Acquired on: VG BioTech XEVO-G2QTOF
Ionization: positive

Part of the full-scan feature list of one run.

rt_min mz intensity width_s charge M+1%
3.10 182.083 3.9e2 8 - -
3.10 207.136 3.3e2 12 - -
3.10 426.232 2.6e2 10 - -
3.10 195.100 1.5e2 10 - -
3.10 157.047 1.4e2 6 - -
3.10 193.144 1.4e2 9 - -
3.10 168.066 1.3e2 9 - -
3.10 153.125 1.2e2 15 - -
3.12 387.199 5.8e2 9 - -
3.12 694.211 2.4e2 20 - -
3.12 501.139 1.4e2 10 - -
3.13 310.211 7.0e2 4 - -
3.13 488.237 6.1e2 7 1 35
3.13 795.187 3.2e2 8 - -
3.13 675.215 1.7e2 10 - -
3.15 419.126 4.3e2 5 - -
3.15 596.152 2.8e2 9 - -
3.17 658.165 1.7e2 16 - -
3.18 235.166 2.3e2 13 - -
3.18 109.099 2.2e2 17 - -
3.20 470.231 7.1e2 13 - -
3.20 201.162 3.8e2 10 - -
3.20 131.086 2.0e2 14 - -
3.20 125.096 1.2e2 22 - -
3.24 301.129 8.7e2 9 - -
3.24 209.117 8.3e2 12 - -
3.24 440.151 3.3e2 7 - -
3.24 219.171 2.7e2 10 - -
3.24 443.233 2.6e2 7 - -
3.24 668.218 1.7e2 6 - -
3.24 139.111 1.6e2 13 - -
3.24 705.173 1.4e2 18 - -
3.26 85.028 6.4e2 9 - -
3.26 163.065 3.1e2 10 - -
3.26 607.252 2.2e2 5 - -
3.26 705.193 1.8e2 16 - -
3.28 145.049 9.0e2 7 - -
3.28 127.037 7.5e2 8 - -
3.28 115.038 7.3e2 7 - -
3.28 187.074 2.8e2 5 - -
3.28 169.051 2.6e2 7 - -
3.28 155.106 2.5e2 21 - -
3.28 229.150 1.7e2 12 - -
3.28 223.134 1.7e2 9 - -
3.30 427.140 8.1e2 14 - -
3.30 620.243 3.1e2 17 - -
3.30 171.135 1.7e2 18 - -
3.31 609.296 6.3e2 13 - -
3.31 195.071 5.0e2 15 - -
3.31 623.254 3.9e2 9 - -
3.31 167.105 2.7e2 12 - -
3.31 657.275 2.6e2 7 - -
3.36 209.115 8.1e2 9 - -
3.36 227.130 7.7e2 10 - -
3.36 623.276 7.1e2 8 - -
3.36 289.078 6.0e2 6 - -
3.36 191.104 4.1e2 13 - -
3.36 723.214 2.0e2 15 - -
3.36 199.133 1.7e2 17 - -
3.38 133.100 5.7e2 13 - -
3.38 519.249 4.6e2 5 - -
3.38 265.154 2.1e2 18 - -
3.40 627.291 8.9e2 8 - -
3.40 151.112 8.1e2 8 - -
3.40 838.386 7.4e2 3 - -
3.40 434.268 5.5e2 7 - -
3.40 219.180 3.0e2 8 - -
3.40 980.385 2.4e2 5 - -
3.40 185.086 2.1e2 12 - -
3.41 371.206 6.0e2 8 - -
3.41 179.033 5.1e2 4 - -
3.41 470.225 3.5e2 3 - -
3.41 590.284 2.6e2 5 - -
3.41 373.125 1.5e2 7 - -
3.43 139.075 3.9e2 8 - -
3.45 588.262 8.8e2 9 1 45
3.45 201.164 7.8e2 9 - -
3.49 179.141 8.5e2 7 - -
3.49 123.079 8.2e2 6 - -
3.49 95.085 7.6e2 6 - -
3.49 113.059 7.1e2 6 - -
3.49 147.115 5.6e2 16 - -
3.49 119.085 5.3e2 5 - -
3.49 169.082 2.8e2 16 - -
3.49 121.101 2.5e2 10 - -
3.49 435.153 2.5e2 10 - -
3.49 130.966 2.4e2 13 - -
3.49 211.169 2.0e2 7 - -
3.49 123.116 1.8e2 7 - -
3.51 158.959 7.5e2 15 - -
3.51 549.252 4.8e2 4 - -
3.51 169.086 4.1e2 10 - -
3.51 389.221 3.6e2 9 - -
3.51 167.103 2.7e2 16 - -
3.51 125.097 2.2e2 13 - -
3.51 211.139 1.9e2 17 - -
3.51 145.101 1.4e2 8 - -
3.52 137.096 5.3e2 5 - -
3.52 607.280 3.2e2 10 - -
3.52 217.156 2.8e2 16 - -
